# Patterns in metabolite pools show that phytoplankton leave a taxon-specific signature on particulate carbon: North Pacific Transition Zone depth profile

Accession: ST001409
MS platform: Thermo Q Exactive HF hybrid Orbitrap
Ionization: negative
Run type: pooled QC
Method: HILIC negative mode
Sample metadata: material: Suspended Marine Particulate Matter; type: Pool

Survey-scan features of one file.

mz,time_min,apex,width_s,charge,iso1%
197.808,9.65,3.5e5,4,-,-
195.811,9.65,2.1e5,9,-,-
136.877,9.65,1.6e5,18,-,-
165.040,9.65,1.4e5,11,-,-
81.045,9.65,1.1e5,11,-,-
170.996,9.68,3.2e5,23,-,-
306.013,9.68,1.6e5,27,-,-
60.974,9.68,1.2e5,9,-,-
229.072,9.68,7.0e4,7,-,-
169.098,9.69,1.7e5,27,-,-
164.839,9.69,1.2e5,24,-,-
136.051,9.69,1.2e5,11,-,-
215.056,9.69,9.5e4,19,-,-
128.035,9.69,7.6e4,6,-,-
239.141,9.69,5.8e4,5,-,-
149.045,9.71,2.3e5,10,-,-
210.932,9.71,1.2e5,14,-,-
130.956,9.71,1.1e5,9,-,-
457.146,9.71,7.8e4,10,-,-
304.017,9.72,2.2e5,23,-,-
156.997,9.72,1.4e5,13,-,-
249.058,9.72,1.0e5,26,-,-
147.029,9.72,9.8e4,8,-,-
74.961,9.72,7.3e4,14,-,-
208.935,9.74,2.6e5,20,-,-
92.024,9.74,1.7e5,26,-,-
96.921,9.74,1.5e5,21,-,-
82.029,9.74,1.5e5,7,-,-
162.842,9.74,1.5e5,13,-,-
163.062,9.74,1.0e5,9,-,-
186.078,9.74,9.3e4,10,-,-
122.035,9.74,9.3e4,11,-,-
102.055,9.74,8.5e4,8,-,-
138.859,9.75,2.2e5,47,-,-
417.181,9.75,1.0e5,7,-,-
125.899,9.77,1.6e5,4,-,-
227.557,9.77,1.6e5,18,-,-
176.843,9.77,9.2e4,21,-,-
178.843,9.77,6.9e4,6,-,-
60.870,9.81,4.0e5,15,-,-
154.993,9.81,2.3e5,14,-,-
72.992,9.81,1.1e5,51,-,-
101.035,9.81,9.7e4,13,-,-
108.937,9.81,9.1e4,14,-,-
286.912,9.81,9.0e4,14,-,-
160.842,9.83,6.7e4,13,-,-
79.956,9.83,5.1e4,20,-,-
130.040,9.84,1.5e5,7,-,-
156.990,9.84,6.4e4,9,-,-
131.036,9.86,1.4e5,9,-,-
107.024,9.86,9.0e4,19,-,-
95.024,9.86,8.1e4,13,-,-
227.560,9.87,1.2e5,21,-,-
82.029,9.87,8.7e4,9,-,-
140.071,9.89,5.3e4,20,-,-
250.050,9.90,8.3e4,24,-,-
147.029,9.90,4.6e4,4,-,-
180.044,9.92,7.5e4,6,-,-
146.866,9.94,1.8e5,44,-,-
249.971,9.94,6.9e4,30,-,-
127.050,9.95,3.2e5,16,-,-
196.801,9.95,1.3e5,37,-,-
136.051,9.95,9.6e4,15,-,-
171.067,9.95,8.8e4,7,-,-
192.806,9.95,8.5e4,15,-,-
156.005,9.97,8.6e4,21,-,-
186.078,9.97,7.4e4,16,-,-
130.888,9.97,7.2e4,20,-,-
197.068,9.97,6.7e4,17,-,-
60.976,9.97,6.2e4,6,-,-
143.034,9.98,6.8e4,18,-,-
134.894,10.01,3.0e5,33,-,-
187.097,10.03,8.7e4,7,-,-
123.055,10.03,4.8e4,21,-,-
137.940,10.04,3.8e4,20,-,-
60.967,10.06,2.9e5,5,-,-
217.048,10.06,2.7e5,20,-,-
61.017,10.06,1.6e5,25,-,-
112.998,10.06,6.5e4,65,-,-
74.961,10.06,5.7e4,13,-,-
417.181,10.06,5.5e4,13,-,-
280.060,10.06,5.5e4,7,-,-
61.017,10.07,1.9e5,6,-,-
150.055,10.09,5.2e4,6,-,-
86.024,10.09,4.6e4,14,-,-
97.039,10.09,3.9e4,5,-,-
96.986,10.10,6.7e4,32,-,-
218.052,10.10,3.4e4,9,-,-
131.036,10.12,1.0e5,12,-,-
107.043,10.12,9.8e4,19,-,-
147.067,10.12,6.5e4,19,-,-
111.019,10.12,6.5e4,15,-,-
107.024,10.12,6.4e4,7,-,-
114.019,10.12,3.1e4,7,-,-
105.045,10.12,3.1e4,7,-,-
80.974,10.13,3.0e5,17,-,-
194.804,10.15,1.6e5,51,-,-
181.071,10.15,5.8e4,7,-,-
101.035,10.15,4.1e4,8,-,-
219.046,10.17,1.0e5,18,-,-
227.555,10.17,6.4e4,14,-,-
118.040,10.17,6.3e4,21,-,-
198.060,10.17,3.6e4,14,-,-
162.838,10.17,3.2e4,10,-,-
68.995,10.18,6.7e4,22,-,-
61.036,10.18,4.7e4,10,-,-
96.723,10.20,5.6e4,14,-,-
128.891,10.20,3.6e4,12,-,-
357.836,10.20,3.6e4,11,-,-
61.009,10.21,4.8e4,5,-,-
150.001,10.21,3.6e4,20,-,-
60.983,10.24,2.3e5,5,-,-
82.971,10.26,1.7e5,58,-,-
96.951,10.26,6.4e4,31,-,-
158.911,10.26,3.1e4,8,-,-
178.977,10.26,2.5e4,7,-,-
179.023,10.26,2.4e4,5,-,-
74.961,10.27,3.2e4,5,-,-
344.980,10.27,2.7e4,10,-,-
145.051,10.29,2.2e5,4,-,-
126.903,10.29,1.2e5,45,-,-
131.035,10.29,1.1e5,9,-,-
65.997,10.29,9.7e4,5,-,-
136.051,10.29,9.7e4,6,-,-
65.013,10.29,7.9e4,6,-,-
68.013,10.29,7.8e4,7,-,-
159.067,10.29,6.8e4,11,-,-
95.024,10.29,6.1e4,12,-,-
81.045,10.29,5.4e4,16,-,-
149.046,10.29,4.9e4,9,-,-
284.268,10.29,2.7e4,10,-,-
96.921,10.30,8.6e4,41,-,-
143.045,10.30,5.6e4,10,-,-
257.940,10.30,4.3e4,12,-,-
105.018,10.30,3.8e4,12,-,-
162.893,10.30,3.7e4,23,-,-
168.043,10.30,3.3e4,7,-,-
61.010,10.30,2.7e4,13,-,-
155.011,10.32,5.6e4,6,-,-
61.036,10.32,3.9e4,19,-,-
289.070,10.34,3.4e5,13,-,-
291.067,10.34,1.1e5,12,-,-
128.900,10.34,7.4e4,49,-,-
327.121,10.34,3.2e4,7,-,-
140.071,10.35,2.6e4,6,-,-
244.986,10.37,4.1e4,21,-,-
150.067,10.37,3.3e4,5,-,-
97.040,10.37,2.8e4,6,-,-
187.061,10.38,1.5e5,8,-,-
95.985,10.38,3.3e4,39,-,-
97.975,10.38,3.1e4,22,-,-
108.937,10.38,2.8e4,14,-,-
98.984,10.38,2.3e4,8,-,-
99.008,10.40,5.2e4,17,-,-
97.215,10.40,4.8e4,28,-,-
96.723,10.40,4.7e4,10,-,-
60.957,10.40,4.5e4,6,-,-
162.982,10.40,2.1e4,6,-,-
128.932,10.41,6.5e4,30,-,-
131.998,10.41,2.7e4,7,-,-
98.948,10.41,2.6e4,7,-,-
185.045,10.41,2.4e4,14,-,-
180.989,10.43,3.1e4,41,-,-
60.983,10.44,1.2e5,12,-,-
178.843,10.44,2.2e4,9,-,-
144.991,10.47,5.1e4,49,-,-
158.911,10.47,2.6e4,17,-,-
61.003,10.49,3.4e4,9,-,-
417.181,10.49,3.4e4,29,-,-
160.911,10.49,2.6e4,15,-,-
160.028,10.50,3.7e4,7,-,-
129.055,10.50,3.1e4,14,-,-
221.022,10.50,2.3e4,9,-,-
80.974,10.52,3.4e5,26,-,-
68.013,10.52,3.2e4,9,-,-
173.046,10.52,2.6e4,10,-,-
178.977,10.52,2.6e4,25,-,-
186.078,10.52,2.5e4,19,-,-
184.062,10.52,2.4e4,6,-,-
121.051,10.54,5.7e4,9,-,-
162.067,10.54,2.6e4,7,-,-
189.078,10.54,2.4e4,7,-,-
119.985,10.54,1.9e4,6,-,-
167.013,10.55,8.6e4,21,-,-
158.870,10.55,1.5e4,6,-,-
321.239,10.57,2.1e4,6,-,-
175.062,10.58,4.2e4,11,-,-
105.045,10.58,3.9e4,7,-,-
116.025,10.58,2.8e4,8,-,-
140.071,10.58,2.8e4,14,-,-
108.019,10.58,2.2e4,10,-,-
172.062,10.58,2.2e4,12,-,-
162.982,10.58,2.2e4,23,-,-
107.035,10.60,2.0e5,10,-,-
145.051,10.60,1.3e5,9,-,-
131.036,10.60,1.1e5,10,-,-
130.040,10.60,9.5e4,5,-,-
126.935,10.60,8.8e4,57,-,-
120.056,10.60,7.1e4,4,-,-
60.983,10.60,6.9e4,9,-,-
